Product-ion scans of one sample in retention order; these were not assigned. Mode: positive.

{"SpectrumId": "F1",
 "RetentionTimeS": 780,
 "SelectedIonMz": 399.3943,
 "moz": [101.0959, 143.0105, 199.0733, 243.0994, 299.1618],
 "int": [9, 13, 100, 4, 34]}

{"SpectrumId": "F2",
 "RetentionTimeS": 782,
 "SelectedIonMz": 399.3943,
 "moz": [199.0281, 200.1429, 299.1443, 300.2249],
 "int": [15, 19, 100, 3]}

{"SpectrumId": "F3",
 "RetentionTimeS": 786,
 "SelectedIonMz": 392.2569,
 "moz": [170.1418, 207.1135, 306.1820, 307.1850, 308.1874, 374.2437],
 "int": [3, 4, 16, 54, 100, 15]}

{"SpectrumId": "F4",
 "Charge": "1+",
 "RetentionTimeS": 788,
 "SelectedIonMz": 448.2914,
 "moz": [290.2368, 390.2838, 404.2709, 430.3864, 431.3987, 432.3872],
 "int": [6, 100, 25, 11, 11, 5]}

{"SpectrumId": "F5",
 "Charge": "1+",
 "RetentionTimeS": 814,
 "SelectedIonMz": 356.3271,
 "moz": [110.0588, 114.9455, 137.8163, 251.0883, 265.2457, 318.2404],
 "int": [14, 16, 13, 17, 17, 100]}

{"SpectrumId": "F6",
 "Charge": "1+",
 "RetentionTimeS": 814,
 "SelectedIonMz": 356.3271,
 "moz": [195.0359, 222.2282, 234.1929, 284.2207, 296.3561, 298.1146, 302.2489, 310.2252, 311.1638, 313.2275, 318.3097, 320.3523, 338.2776, 339.2940],
 "int": [7, 7, 13, 25, 7, 8, 6, 11, 11, 10, 46, 22, 100, 21]}

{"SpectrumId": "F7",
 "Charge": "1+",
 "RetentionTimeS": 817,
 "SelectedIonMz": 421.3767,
 "moz": [222.1145, 321.2299, 336.2573, 343.2306, 361.2609, 376.2375, 377.3323, 403.3091, 404.3505],
 "int": [38, 4, 3, 3, 5, 100, 11, 28, 8]}

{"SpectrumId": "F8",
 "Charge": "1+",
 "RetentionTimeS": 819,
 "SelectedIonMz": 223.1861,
 "moz": [123.1091, 127.1012, 139.0916, 148.9989, 165.0971, 167.0416, 177.1242, 179.2149, 181.1819, 189.2076, 195.0812, 205.2076, 207.1605, 209.0710],
 "int": [11, 7, 13, 18, 15, 9, 10, 16, 6, 13, 27, 100, 27, 6]}

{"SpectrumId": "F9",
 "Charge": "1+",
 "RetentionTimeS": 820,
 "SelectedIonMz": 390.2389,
 "moz": [223.1047, 306.2152, 307.1735, 362.2648],
 "int": [4, 100, 17, 6]}

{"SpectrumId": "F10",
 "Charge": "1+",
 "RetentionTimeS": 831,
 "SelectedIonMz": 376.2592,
 "moz": [169.0775, 209.1421, 280.3338, 293.1894, 294.2922, 302.1720, 309.1059, 317.2104, 319.2014, 320.1043, 331.2954, 334.4117, 358.2572, 359.2775],
 "int": [11, 10, 10, 35, 19, 30, 9, 10, 24, 100, 7, 7, 80, 39]}

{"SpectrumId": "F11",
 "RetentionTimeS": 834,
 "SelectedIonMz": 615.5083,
 "moz": [318.2710, 319.3787, 376.2851, 475.4719, 503.4148, 517.5129, 528.3683, 531.3981, 533.1813, 541.2156, 555.6266, 596.9954, 597.8060, 598.5790],
 "int": [31, 34, 17, 84, 19, 15, 20, 25, 37, 24, 36, 26, 100, 72]}

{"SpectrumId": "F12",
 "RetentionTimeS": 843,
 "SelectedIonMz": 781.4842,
 "moz": [390.3228, 391.1622, 535.5226, 543.2401, 619.1149, 661.6461, 670.7099, 697.3371, 713.1187, 718.3929, 722.9987, 763.6583, 764.5296, 771.9520],
 "int": [100, 30, 35, 19, 20, 37, 23, 32, 24, 27, 29, 68, 60, 25]}

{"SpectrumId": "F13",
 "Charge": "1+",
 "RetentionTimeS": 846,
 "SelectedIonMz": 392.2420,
 "moz": [207.1130, 290.1832, 306.1809, 307.1850, 308.1967, 374.2442, 392.2477],
 "int": [6, 9, 10, 32, 100, 42, 47]}

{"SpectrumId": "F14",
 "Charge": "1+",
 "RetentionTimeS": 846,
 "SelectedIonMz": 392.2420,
 "moz": [290.2184, 306.1692, 307.1996, 308.2030, 309.1762, 374.2697],
 "int": [12, 5, 13, 43, 6, 100]}

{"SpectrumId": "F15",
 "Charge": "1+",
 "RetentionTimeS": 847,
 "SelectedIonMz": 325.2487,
 "moz": [114.1169, 160.9565, 196.1123, 205.1357, 210.1756, 267.2062, 277.1603, 278.2129, 280.2519, 289.2358, 290.1910, 294.2257, 307.2529, 308.2964],
 "int": [4, 6, 4, 14, 5, 4, 6, 5, 4, 18, 100, 43, 61, 9]}

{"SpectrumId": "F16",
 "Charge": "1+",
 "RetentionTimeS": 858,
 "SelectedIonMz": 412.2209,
 "moz": [313.1706, 355.2367, 356.2143, 357.2827, 369.2631],
 "int": [8, 33, 100, 5, 15]}

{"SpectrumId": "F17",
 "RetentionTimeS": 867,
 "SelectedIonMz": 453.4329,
 "moz": [211.2201, 226.1518, 227.1836, 228.1577, 312.2828, 320.3439, 323.1615, 365.3721, 368.3921, 379.3369, 393.3764, 395.1737, 435.3089, 436.3564],
 "int": [3, 43, 100, 46, 16, 4, 3, 3, 6, 7, 5, 5, 28, 14]}

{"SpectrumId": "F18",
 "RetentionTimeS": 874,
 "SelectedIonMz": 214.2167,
 "moz": [57.0372, 74.0268, 100.0360, 114.0522, 116.0847, 117.9640, 128.1606, 157.0576, 158.0442, 163.1162, 172.1856, 186.1222, 196.2020, 197.1147],
 "int": [95, 13, 22, 16, 20, 19, 14, 68, 95, 17, 20, 18, 100, 31]}

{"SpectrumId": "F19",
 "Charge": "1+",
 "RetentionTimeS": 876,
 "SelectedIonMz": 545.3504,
 "moz": [208.0462, 249.9234, 266.1310, 284.1734, 300.1593, 441.3439, 459.3319, 460.2680, 463.5115, 464.4180, 487.2818, 501.7953, 527.4359, 528.4443],
 "int": [41, 26, 26, 28, 23, 42, 36, 22, 24, 26, 63, 22, 100, 66]}

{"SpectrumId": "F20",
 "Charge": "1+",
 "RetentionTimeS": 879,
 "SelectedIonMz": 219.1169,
 "moz": [91.0864, 121.1458, 135.1499, 137.1096, 141.0984, 142.0884, 149.1246, 153.1273, 161.1936, 163.0761, 176.0431, 177.1883, 191.1720, 201.1180],
 "int": [100, 7, 25, 6, 56, 5, 32, 3, 5, 20, 3, 5, 11, 36]}

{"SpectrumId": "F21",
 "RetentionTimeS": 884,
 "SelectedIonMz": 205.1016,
 "moz": [120.9430, 135.0576, 141.1640, 149.1655, 163.0689, 164.1613, 177.1741, 187.1703, 188.0235, 190.2382, 198.1877, 200.1087, 202.1270, 202.9850],
 "int": [11, 23, 6, 100, 35, 11, 21, 30, 24, 13, 20, 20, 11, 14]}

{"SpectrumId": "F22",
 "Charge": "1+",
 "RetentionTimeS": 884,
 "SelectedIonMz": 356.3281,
 "moz": [227.1295, 231.0777, 232.0825, 271.1844, 286.0103, 320.2562],
 "int": [4, 5, 4, 11, 7, 100]}

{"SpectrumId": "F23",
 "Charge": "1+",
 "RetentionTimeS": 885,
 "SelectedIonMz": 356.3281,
 "moz": [227.0994, 271.2223, 282.2336, 288.1895, 300.2181, 301.2323, 313.1093, 320.2806, 321.3498, 324.2314, 338.2387, 339.3071, 341.1164],
 "int": [12, 8, 4, 5, 3, 3, 5, 100, 5, 4, 15, 20, 3]}

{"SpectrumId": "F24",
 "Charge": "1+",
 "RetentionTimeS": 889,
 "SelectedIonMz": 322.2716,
 "moz": [123.0968, 184.1457, 198.0907, 199.9262, 207.1701, 224.2844, 238.1927, 252.2466, 262.1669, 286.3367, 287.3275, 294.1926, 304.2782, 305.3354],
 "int": [4, 9, 11, 3, 5, 18, 4, 4, 3, 4, 12, 3, 70, 100]}

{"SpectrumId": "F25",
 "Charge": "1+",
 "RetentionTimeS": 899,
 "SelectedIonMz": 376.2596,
 "moz": [264.0354, 293.1494, 302.1555, 318.3171, 319.1547, 320.0966, 321.1901, 358.2426, 359.3281, 376.2621],
 "int": [3, 7, 4, 3, 16, 73, 5, 18, 7, 100]}

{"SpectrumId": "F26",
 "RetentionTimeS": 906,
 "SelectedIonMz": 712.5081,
 "moz": [319.1096, 375.1725, 431.2350, 487.2975],
 "int": [5, 100, 73, 16]}

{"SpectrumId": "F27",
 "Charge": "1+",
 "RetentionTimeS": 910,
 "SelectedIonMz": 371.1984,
 "moz": [158.9714, 165.0562, 195.0881, 211.0837, 215.0320, 259.1851, 311.1247, 315.2458, 326.2747, 329.0389, 353.2819, 354.3920, 355.1020],
 "int": [23, 4, 5, 4, 49, 12, 6, 6, 20, 8, 15, 6, 100]}

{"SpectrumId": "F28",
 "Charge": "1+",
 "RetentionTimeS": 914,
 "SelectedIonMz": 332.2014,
 "moz": [90.9262, 93.0158, 119.0854, 128.9530, 149.0604, 166.9865, 197.1389, 199.1760, 212.2369, 244.1691, 274.1801, 288.0333, 300.1960, 318.6938],
 "int": [22, 20, 56, 39, 36, 33, 20, 21, 35, 100, 37, 25, 60, 19]}

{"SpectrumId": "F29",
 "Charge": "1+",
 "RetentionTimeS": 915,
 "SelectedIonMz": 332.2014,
 "moz": [163.1044, 167.1139, 236.2932, 244.3011, 247.0346, 272.3211, 274.2995, 276.1161, 279.2225, 294.1767, 297.2841, 300.3427, 314.3616, 315.2461],
 "int": [18, 20, 14, 49, 27, 23, 15, 19, 19, 21, 30, 26, 100, 73]}

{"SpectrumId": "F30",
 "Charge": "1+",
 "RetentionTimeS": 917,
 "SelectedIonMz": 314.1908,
 "moz": [91.0538, 105.0342, 106.0371, 109.8974, 128.9546, 139.8536, 149.0599, 149.1197, 150.0637, 151.1205, 157.1190, 188.0959, 200.9239, 296.2953],
 "int": [7, 8, 8, 5, 9, 5, 13, 5, 7, 7, 6, 4, 5, 100]}

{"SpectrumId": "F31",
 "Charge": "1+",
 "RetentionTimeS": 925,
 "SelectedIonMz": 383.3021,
 "moz": [109.0276, 194.0848, 251.2869, 257.1994, 261.1785, 295.3105, 309.3000, 311.3564, 323.3629, 325.3275, 327.2578, 337.2431, 365.3418, 366.4375],
 "int": [5, 8, 26, 9, 63, 7, 23, 7, 33, 6, 14, 14, 100, 7]}

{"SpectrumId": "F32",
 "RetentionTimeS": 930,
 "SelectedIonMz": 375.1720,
 "moz": [263.0472, 319.1097, 375.1726],
 "int": [27, 98, 100]}

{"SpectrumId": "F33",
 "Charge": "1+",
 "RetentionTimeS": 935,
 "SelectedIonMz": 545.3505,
 "moz": [114.9190, 144.0443, 167.0886, 184.0735, 185.0782, 188.9794, 218.1813, 319.0800, 375.1552, 391.7140, 431.2180, 487.7808, 531.2559],
 "int": [6, 4, 5, 100, 17, 5, 6, 6, 13, 6, 7, 6, 8]}

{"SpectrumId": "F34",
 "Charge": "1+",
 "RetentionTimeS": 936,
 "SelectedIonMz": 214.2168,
 "moz": [83.0394, 88.0594, 100.0991, 102.0516, 114.1467, 116.0693, 130.0594, 140.9378, 144.0796, 163.2093, 169.0943, 172.2211, 178.1059, 196.1845],
 "int": [12, 69, 20, 100, 20, 25, 30, 25, 25, 23, 7, 11, 23, 24]}

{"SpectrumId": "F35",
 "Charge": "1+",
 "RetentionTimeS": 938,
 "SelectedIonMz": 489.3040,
 "moz": [319.1099, 320.1134, 321.1158, 375.1718, 376.1757, 377.1787, 432.2393, 433.2412],
 "int": [4, 15, 12, 11, 60, 100, 5, 17]}

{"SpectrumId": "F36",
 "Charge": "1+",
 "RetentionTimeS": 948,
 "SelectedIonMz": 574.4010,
 "moz": [389.2634, 431.2896, 433.8890, 487.2424, 488.2872, 490.6556, 493.3813, 509.3105, 516.4939, 528.4419, 529.4406, 555.5276, 556.4633, 557.4142],
 "int": [100, 17, 25, 81, 15, 12, 14, 8, 8, 9, 10, 13, 44, 30]}

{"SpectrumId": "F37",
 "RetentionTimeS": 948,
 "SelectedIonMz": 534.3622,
 "moz": [375.1733, 376.1759, 377.1787, 431.2363, 432.2384, 433.2411, 488.3026, 489.3042, 534.3613],
 "int": [9, 44, 49, 6, 46, 100, 10, 74, 25]}

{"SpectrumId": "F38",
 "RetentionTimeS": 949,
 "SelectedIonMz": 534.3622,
 "moz": [432.3067, 433.2764, 488.3885, 489.3300],
 "int": [9, 20, 17, 100]}

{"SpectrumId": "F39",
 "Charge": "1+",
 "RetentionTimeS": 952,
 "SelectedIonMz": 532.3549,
 "moz": [195.0028, 339.2897, 375.1726, 376.1756, 431.2339, 432.2383, 487.2958, 488.3015],
 "int": [12, 4, 49, 100, 27, 100, 5, 44]}

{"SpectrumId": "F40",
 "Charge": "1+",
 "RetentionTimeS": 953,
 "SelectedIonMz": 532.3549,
 "moz": [431.3032, 432.2879, 487.5843, 488.3826],
 "int": [6, 23, 17, 100]}

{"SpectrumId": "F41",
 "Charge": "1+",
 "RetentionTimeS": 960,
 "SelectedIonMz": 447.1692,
 "moz": [85.0862, 99.0702, 141.0222, 240.9518, 289.1609, 307.2585, 335.0667, 391.1184, 429.3533, 430.9297],
 "int": [5, 4, 17, 6, 15, 4, 3, 100, 17, 18]}

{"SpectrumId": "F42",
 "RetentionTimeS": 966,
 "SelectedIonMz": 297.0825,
 "moz": [141.0575, 181.0698, 193.1015, 205.0979, 219.0819, 261.1882, 262.2948, 279.1894, 280.2564, 281.0290],
 "int": [5, 13, 6, 10, 100, 3, 3, 42, 16, 31]}

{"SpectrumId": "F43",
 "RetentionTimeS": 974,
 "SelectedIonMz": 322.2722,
 "moz": [109.1354, 125.0573, 170.0743, 219.1080, 248.2608, 259.2947, 263.1930, 266.1741, 269.1817, 280.1237, 287.2600, 294.1825, 304.3663, 305.2100],
 "int": [7, 4, 5, 4, 4, 4, 7, 6, 7, 5, 10, 4, 100, 92]}

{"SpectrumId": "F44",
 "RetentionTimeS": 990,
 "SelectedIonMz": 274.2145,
 "moz": [132.9118, 135.1398, 139.0042, 152.1181, 189.1664, 196.2170, 212.1930, 215.0220, 218.2755, 229.2185, 239.1989, 256.2327, 257.1562, 274.2121],
 "int": [5, 14, 6, 14, 6, 11, 6, 8, 25, 10, 14, 25, 60, 100]}

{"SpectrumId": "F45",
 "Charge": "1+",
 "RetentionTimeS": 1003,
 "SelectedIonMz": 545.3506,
 "moz": [184.0961, 208.0287, 318.2722, 387.3777, 390.3339, 441.3743, 459.4441, 461.2543, 485.2583, 486.3430, 500.5349, 509.4293, 527.3597, 528.4531],
 "int": [9, 12, 9, 6, 6, 16, 28, 7, 100, 6, 19, 7, 66, 24]}

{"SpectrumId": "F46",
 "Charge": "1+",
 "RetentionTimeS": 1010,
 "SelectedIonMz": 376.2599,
 "moz": [163.2012, 209.0204, 248.2113, 255.2162, 257.1740, 291.9954, 293.1935, 302.1515, 317.1076, 319.1685, 320.1677, 358.2788, 359.2239, 360.1633],
 "int": [9, 13, 12, 15, 9, 13, 48, 24, 11, 25, 100, 46, 63, 8]}

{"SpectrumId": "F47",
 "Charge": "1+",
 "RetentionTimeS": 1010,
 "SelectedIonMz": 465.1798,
 "moz": [128.9536, 181.0266, 184.0736, 242.1770, 270.2434, 331.1310, 369.1807, 377.0908, 387.1934, 409.1205, 433.1545],
 "int": [5, 4, 100, 5, 7, 25, 3, 8, 11, 4, 21]}

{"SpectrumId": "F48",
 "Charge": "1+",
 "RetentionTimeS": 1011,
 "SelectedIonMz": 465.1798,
 "moz": [183.9948, 229.1679, 259.0260, 367.4216, 377.1138, 387.3027, 405.4272, 407.3372, 409.4014, 419.3763, 421.4559, 433.1866, 447.4360, 448.5002],
 "int": [100, 10, 11, 18, 7, 35, 22, 7, 28, 8, 8, 90, 78, 21]}

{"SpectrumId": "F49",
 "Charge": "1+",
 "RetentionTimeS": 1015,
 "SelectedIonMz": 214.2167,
 "moz": [99.0122, 102.0990, 105.0480, 114.1540, 129.0624, 131.0819, 147.1189, 153.1494, 154.1190, 158.0673, 173.1935, 179.1846, 196.1802, 197.0674],
 "int": [19, 12, 5, 13, 6, 6, 14, 11, 11, 100, 12, 37, 46, 42]}

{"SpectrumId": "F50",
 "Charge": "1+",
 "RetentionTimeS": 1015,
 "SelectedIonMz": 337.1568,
 "moz": [95.0853, 97.1002, 109.1011, 123.1164, 135.0807, 137.1332, 151.1485, 163.0822, 163.1103, 203.2597, 278.2143, 319.2619, 327.8380, 337.1561],
 "int": [5, 3, 5, 4, 5, 3, 3, 2, 2, 2, 3, 5, 3, 100]}

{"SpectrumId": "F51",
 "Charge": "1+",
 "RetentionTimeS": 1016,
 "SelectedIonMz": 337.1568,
 "moz": [136.9492, 139.0116, 151.1366, 183.1919, 189.0388, 191.2119, 209.1892, 279.2867, 291.2272, 292.2155, 295.1281, 301.3327, 319.2890, 320.2999],
 "int": [5, 4, 4, 5, 4, 8, 10, 12, 6, 5, 6, 10, 100, 9]}

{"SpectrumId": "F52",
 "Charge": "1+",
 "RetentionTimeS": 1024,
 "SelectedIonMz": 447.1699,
 "moz": [141.0320, 158.9805, 177.0022, 215.1175, 223.0674, 241.0645, 258.9620, 271.1638, 279.0727, 289.0400, 335.1200, 391.1064, 429.3337, 431.1274],
 "int": [5, 5, 3, 11, 12, 7, 19, 16, 21, 5, 89, 100, 5, 6]}

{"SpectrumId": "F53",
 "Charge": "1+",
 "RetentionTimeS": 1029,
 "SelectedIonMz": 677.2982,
 "moz": [194.1105, 249.0742, 409.1505, 471.2790, 472.2646, 592.4020, 621.3403, 622.4221, 629.5458, 631.1266, 632.8287, 659.5134, 660.2701, 667.7971],
 "int": [14, 15, 13, 40, 18, 34, 100, 31, 12, 10, 10, 18, 12, 11]}

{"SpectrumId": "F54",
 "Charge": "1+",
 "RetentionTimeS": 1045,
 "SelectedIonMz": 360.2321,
 "moz": [123.1518, 149.0383, 231.2702, 260.3202, 273.1789, 274.9716, 284.3021, 304.3534, 305.2664, 325.2217, 328.2632, 342.4138, 343.2292, 351.3303],
 "int": [17, 21, 37, 18, 28, 20, 16, 25, 22, 59, 16, 100, 81, 17]}

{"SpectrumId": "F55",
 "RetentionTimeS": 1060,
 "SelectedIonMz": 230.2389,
 "moz": [127.1416, 133.1349, 135.0301, 135.8272, 144.1482, 160.0788, 170.1308, 172.1474, 174.1435, 174.9594, 184.1709, 202.2549, 212.2236, 213.0125],
 "int": [19, 20, 19, 29, 35, 100, 40, 22, 30, 53, 25, 26, 39, 50]}

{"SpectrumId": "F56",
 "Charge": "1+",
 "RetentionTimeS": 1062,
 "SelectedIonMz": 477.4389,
 "moz": [102.1273, 104.1065, 124.9995, 128.9534, 155.0104, 163.0154, 169.9760, 181.0267, 184.0737, 198.9750, 220.9546, 240.1000, 332.2221, 419.2558],
 "int": [41, 30, 60, 54, 20, 76, 16, 42, 40, 20, 15, 19, 15, 100]}

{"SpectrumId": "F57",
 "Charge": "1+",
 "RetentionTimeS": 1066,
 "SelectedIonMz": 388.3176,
 "moz": [166.9134, 228.1903, 255.1815, 269.2633, 273.0078, 325.3130, 328.1732, 332.2090, 343.2539, 346.3358, 352.3686, 353.2826, 370.3589, 371.3277],
 "int": [6, 6, 6, 69, 8, 11, 20, 11, 30, 7, 12, 12, 56, 100]}

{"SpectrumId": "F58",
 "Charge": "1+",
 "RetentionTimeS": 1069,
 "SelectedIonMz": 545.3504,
 "moz": [208.0374, 266.2596, 313.3007, 404.3409, 418.3644, 460.3136, 482.4565, 485.3255, 486.4371, 487.3885, 501.3473, 527.4443, 528.4824, 539.3012],
 "int": [23, 21, 22, 35, 25, 40, 52, 100, 24, 33, 25, 94, 97, 37]}

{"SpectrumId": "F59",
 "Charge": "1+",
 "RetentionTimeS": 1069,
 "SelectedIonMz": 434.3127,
 "moz": [98.9841, 157.8968, 158.8292, 176.9932, 184.8898, 210.9512, 222.9782, 223.9783, 224.9791, 244.9982, 432.1648],
 "int": [62, 13, 5, 6, 17, 13, 7, 51, 100, 8, 8]}

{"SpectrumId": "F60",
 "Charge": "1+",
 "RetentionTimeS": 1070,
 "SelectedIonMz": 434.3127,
 "moz": [164.9042, 169.1137, 308.2588, 314.1986, 321.1286, 322.0563, 323.0421, 350.3083, 371.3820, 376.3108, 377.9940, 391.4748, 416.3802, 417.4110],
 "int": [28, 33, 25, 24, 23, 37, 84, 25, 28, 23, 18, 20, 100, 79]}

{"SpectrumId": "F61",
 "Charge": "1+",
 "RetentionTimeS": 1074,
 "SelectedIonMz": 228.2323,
 "moz": [57.0486, 71.0876, 88.0253, 100.1346, 102.0262, 106.9752, 115.0799, 116.1287, 144.1889, 168.1751, 172.0943, 191.2426, 210.2178, 211.2347],
 "int": [13, 8, 100, 12, 58, 9, 13, 27, 20, 7, 9, 22, 32, 16]}

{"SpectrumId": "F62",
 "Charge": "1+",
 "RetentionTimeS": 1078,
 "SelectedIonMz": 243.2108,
 "moz": [121.0182, 131.0030, 133.0205, 135.0013, 144.9968, 147.0705, 149.1550, 159.0934, 161.0374, 173.0735, 175.1280, 187.1143, 201.1030, 215.1463],
 "int": [19, 23, 18, 17, 41, 35, 15, 50, 58, 100, 22, 90, 49, 45]}

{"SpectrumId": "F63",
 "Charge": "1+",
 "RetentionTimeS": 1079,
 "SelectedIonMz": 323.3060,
 "moz": [123.1422, 151.0791, 165.1536, 179.1230, 265.2699, 267.1203, 268.1861, 277.1930, 278.2695, 282.2897, 287.2161, 305.2148, 306.3092, 307.2880],
 "int": [12, 8, 8, 7, 13, 12, 18, 14, 48, 10, 29, 100, 17, 24]}

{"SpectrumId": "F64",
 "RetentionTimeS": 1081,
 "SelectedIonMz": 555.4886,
 "moz": [177.1746, 243.2330, 261.2258, 278.1750, 327.2912, 415.2866, 495.5049, 537.4703, 538.4688, 547.1217],
 "int": [4, 11, 16, 67, 3, 100, 4, 5, 5, 4]}

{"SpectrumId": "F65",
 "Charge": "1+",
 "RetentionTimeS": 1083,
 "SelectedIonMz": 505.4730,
 "moz": [261.3015, 278.2221, 279.2082, 363.2751, 364.3494, 365.3935, 419.3185, 420.7109, 447.6582, 448.3929, 451.1712, 461.3004, 488.4331, 489.3356],
 "int": [7, 22, 30, 15, 8, 100, 8, 6, 5, 6, 6, 19, 41, 41]}

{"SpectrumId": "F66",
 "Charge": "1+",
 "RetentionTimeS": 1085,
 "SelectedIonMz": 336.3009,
 "moz": [167.1947, 184.9413, 206.1129, 220.2393, 260.2162, 277.3072, 278.3171, 279.1728, 280.1664, 294.2560, 295.1631, 301.3648, 318.2697, 319.3075],
 "int": [9, 9, 8, 21, 9, 19, 11, 12, 13, 14, 31, 9, 100, 78]}

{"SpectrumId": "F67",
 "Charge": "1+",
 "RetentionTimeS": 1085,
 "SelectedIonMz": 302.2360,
 "moz": [109.0689, 110.1195, 116.0989, 123.0481, 135.0821, 168.0719, 169.1277, 198.8606, 219.1201, 275.1754, 285.2199, 302.2379],
 "int": [5, 5, 6, 5, 6, 5, 5, 5, 7, 27, 8, 100]}

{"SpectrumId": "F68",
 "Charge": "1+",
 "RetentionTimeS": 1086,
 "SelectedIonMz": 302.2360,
 "moz": [187.1134, 246.1676, 267.2285, 284.1549, 285.2372],
 "int": [6, 5, 20, 22, 100]}

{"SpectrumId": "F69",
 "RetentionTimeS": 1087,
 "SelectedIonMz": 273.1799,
 "moz": [91.0669, 92.9593, 110.0520, 159.1026, 175.1128, 175.1474, 189.1284, 191.1813, 203.1437, 217.1594, 233.2451, 240.2421, 255.1738, 273.1818],
 "int": [1, 1, 1, 4, 2, 1, 2, 1, 2, 3, 1, 1, 2, 100]}

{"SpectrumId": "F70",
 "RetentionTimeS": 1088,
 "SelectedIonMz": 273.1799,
 "moz": [135.0653, 149.1086, 161.1244, 175.1236, 189.2060, 191.1348, 203.1916, 215.1355, 217.2076, 227.2214, 231.1921, 245.2796, 255.2644, 256.1133],
 "int": [22, 26, 9, 18, 20, 8, 39, 8, 45, 18, 14, 17, 100, 8]}

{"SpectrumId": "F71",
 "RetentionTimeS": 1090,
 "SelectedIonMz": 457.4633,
 "moz": [90.1029, 180.7956, 221.1635, 228.2323, 229.2358, 230.2385, 235.9741, 236.9901, 266.9236, 267.1063, 273.9239],
 "int": [4, 5, 4, 51, 100, 46, 5, 5, 5, 6, 7]}

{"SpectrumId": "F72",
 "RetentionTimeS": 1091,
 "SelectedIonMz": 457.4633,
 "moz": [228.2129, 229.2140, 230.2058],
 "int": [51, 100, 54]}

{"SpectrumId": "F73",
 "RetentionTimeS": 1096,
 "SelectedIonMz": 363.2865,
 "moz": [133.0563, 177.1855, 195.0742, 237.2384, 257.2706, 291.1978, 303.3080, 305.3130, 307.2260, 317.3564, 327.2203, 332.2906, 345.2412, 346.4222],
 "int": [8, 13, 25, 8, 15, 9, 10, 18, 69, 15, 25, 11, 100, 23]}

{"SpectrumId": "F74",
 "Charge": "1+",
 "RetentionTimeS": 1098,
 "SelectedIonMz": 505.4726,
 "moz": [243.2841, 261.1607, 278.1754, 300.1652, 321.2916, 363.3497, 364.3212, 365.2450, 401.3655, 447.3734, 460.7417, 473.4049, 487.4258, 488.3596],
 "int": [10, 20, 100, 5, 6, 14, 64, 6, 9, 11, 7, 5, 52, 59]}

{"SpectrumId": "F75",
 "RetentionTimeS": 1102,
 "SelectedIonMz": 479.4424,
 "moz": [250.1266, 251.1533, 252.1665, 273.0554, 347.3784, 367.1965, 419.3165, 420.3634, 421.3494, 435.3888, 443.3390, 447.3356, 461.3318, 462.3088],
 "int": [41, 85, 100, 15, 4, 8, 14, 9, 5, 4, 8, 4, 26, 12]}

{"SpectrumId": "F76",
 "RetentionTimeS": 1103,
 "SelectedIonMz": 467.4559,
 "moz": [104.1248, 228.1840, 240.1939, 353.7228, 362.4184, 382.2238, 407.2616, 409.2958, 421.3634, 431.3566, 435.3911, 449.3779, 450.4516, 451.5280],
 "int": [3, 75, 100, 7, 4, 4, 22, 5, 5, 10, 4, 51, 15, 10]}

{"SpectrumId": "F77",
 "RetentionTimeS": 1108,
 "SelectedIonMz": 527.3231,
 "moz": [191.0989, 341.3518, 398.1679, 425.4833, 454.2001, 467.2892, 469.3800, 484.4219, 508.2697, 509.3893, 510.3401],
 "int": [66, 3, 60, 3, 62, 5, 4, 14, 4, 85, 100]}

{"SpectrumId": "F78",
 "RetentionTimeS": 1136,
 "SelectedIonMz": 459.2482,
 "moz": [146.8894, 313.3339, 314.3814, 337.3730, 379.4581, 399.3784, 401.4323, 403.2573, 414.7657, 415.3741, 423.6564, 427.4330, 441.3802, 442.4217],
 "int": [66, 100, 14, 7, 9, 8, 11, 40, 13, 19, 13, 8, 67, 51]}

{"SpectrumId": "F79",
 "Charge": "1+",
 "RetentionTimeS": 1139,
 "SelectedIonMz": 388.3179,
 "moz": [207.0922, 267.1873, 315.1971, 325.3617, 328.2767, 331.2979, 332.4072, 343.2873, 346.2484, 347.2050, 370.4337, 371.3088, 372.4421, 379.7797],
 "int": [12, 8, 8, 11, 8, 9, 10, 23, 7, 10, 55, 100, 12, 8]}

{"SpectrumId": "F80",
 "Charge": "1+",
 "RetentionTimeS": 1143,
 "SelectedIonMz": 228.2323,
 "moz": [56.9138, 74.0715, 87.9149, 102.0778, 108.9796, 116.0645, 128.1152, 132.9771, 158.1493, 172.1866, 192.1540, 209.1009, 210.0989, 211.1397],
 "int": [11, 34, 100, 68, 10, 20, 13, 13, 43, 17, 9, 12, 42, 44]}

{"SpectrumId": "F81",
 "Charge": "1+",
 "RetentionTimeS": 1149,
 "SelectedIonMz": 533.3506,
 "moz": [193.0589, 313.2151, 391.3446, 392.3318, 431.3771, 459.3921, 473.5194, 474.4425, 487.3620, 488.4279, 497.4913, 515.4792, 524.9731, 527.1407],
 "int": [6, 11, 8, 100, 8, 8, 7, 6, 18, 40, 7, 32, 10, 6]}

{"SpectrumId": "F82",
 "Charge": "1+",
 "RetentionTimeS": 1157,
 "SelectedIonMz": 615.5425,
 "moz": [140.0525, 364.2970, 460.5057, 461.4938, 475.4555, 476.4853, 477.5097, 502.4865, 503.4992, 504.5065],
 "int": [4, 4, 7, 5, 7, 32, 4, 38, 100, 13]}

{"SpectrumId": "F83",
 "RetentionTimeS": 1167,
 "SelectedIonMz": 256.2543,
 "moz": [219.2243, 220.1774, 221.1662, 238.1803, 239.1875],
 "int": [7, 11, 52, 19, 100]}

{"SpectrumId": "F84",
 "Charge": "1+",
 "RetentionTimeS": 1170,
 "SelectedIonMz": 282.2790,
 "moz": [80.9950, 95.0064, 109.0158, 121.0186, 123.1049, 135.0300, 137.0596, 149.0836, 151.1721, 211.1560, 247.2402, 252.2529, 264.2473, 265.2465],
 "int": [6, 7, 5, 6, 4, 9, 5, 5, 4, 16, 45, 73, 61, 100]}

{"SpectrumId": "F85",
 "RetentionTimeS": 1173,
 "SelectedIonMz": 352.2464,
 "moz": [135.0552, 165.1347, 194.1143, 221.1616, 224.2822, 229.2660, 282.1713, 292.2946, 293.2549, 306.2392, 310.3415, 317.3428, 334.3932, 335.3420],
 "int": [4, 7, 4, 4, 5, 4, 6, 19, 7, 8, 12, 16, 100, 91]}

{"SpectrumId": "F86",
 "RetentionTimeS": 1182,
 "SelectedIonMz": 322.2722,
 "moz": [137.0047, 164.1490, 166.0900, 180.1115, 198.2018, 207.1146, 210.1536, 237.1744, 262.2215, 263.3224, 267.1859, 287.2951, 304.2902, 305.2245],
 "int": [6, 5, 4, 7, 6, 7, 13, 6, 8, 7, 7, 4, 46, 100]}

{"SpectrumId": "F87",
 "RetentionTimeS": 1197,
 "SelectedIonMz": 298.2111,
 "moz": [220.1376, 239.2978, 245.2150, 253.2368, 262.3189, 263.2371, 280.2561, 281.3075],
 "int": [6, 14, 9, 12, 4, 14, 100, 27]}

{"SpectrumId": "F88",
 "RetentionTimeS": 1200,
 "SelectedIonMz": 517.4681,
 "moz": [96.0395, 104.1069, 184.0732, 229.1463, 238.1421, 239.1301, 249.8568, 268.2682, 270.2507, 275.8129, 284.3136, 388.8702, 459.2398, 476.1872],
 "int": [9, 10, 32, 10, 100, 10, 9, 10, 9, 9, 9, 10, 11, 13]}

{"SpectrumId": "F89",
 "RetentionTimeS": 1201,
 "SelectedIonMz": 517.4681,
 "moz": [184.0719, 238.1576, 262.9254, 379.2307, 391.9857, 432.3688, 457.1925, 458.4284, 459.3809, 460.4049, 461.2889, 483.2652, 499.4918, 500.4467],
 "int": [14, 47, 12, 11, 40, 15, 27, 15, 70, 14, 19, 11, 100, 18]}

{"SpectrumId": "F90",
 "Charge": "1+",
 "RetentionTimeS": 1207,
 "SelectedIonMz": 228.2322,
 "moz": [88.1225, 95.1342, 100.1166, 102.1180, 110.0260, 111.1252, 116.1462, 158.0908, 169.0957, 172.1205, 186.1899, 193.2434, 210.2494, 211.2544],
 "int": [59, 17, 11, 75, 6, 16, 41, 9, 14, 11, 31, 27, 45, 100]}

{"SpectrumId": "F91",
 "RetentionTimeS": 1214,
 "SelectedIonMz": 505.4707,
 "moz": [99.0979, 128.9537, 142.9453, 163.1101, 184.0740, 198.9760, 264.2294, 369.0222, 390.1157, 432.2346, 446.2184, 446.2740, 471.4232, 488.4495],
 "int": [19, 54, 19, 18, 100, 33, 34, 21, 19, 31, 22, 38, 34, 40]}

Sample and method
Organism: Homo sapiens
Instrument: LTQ Orbitrap Velos
Time: 12 hours
Method: lipidomics, positive mode
Treatment: mock infection
Material: Calu-3 2B4 cells
Project: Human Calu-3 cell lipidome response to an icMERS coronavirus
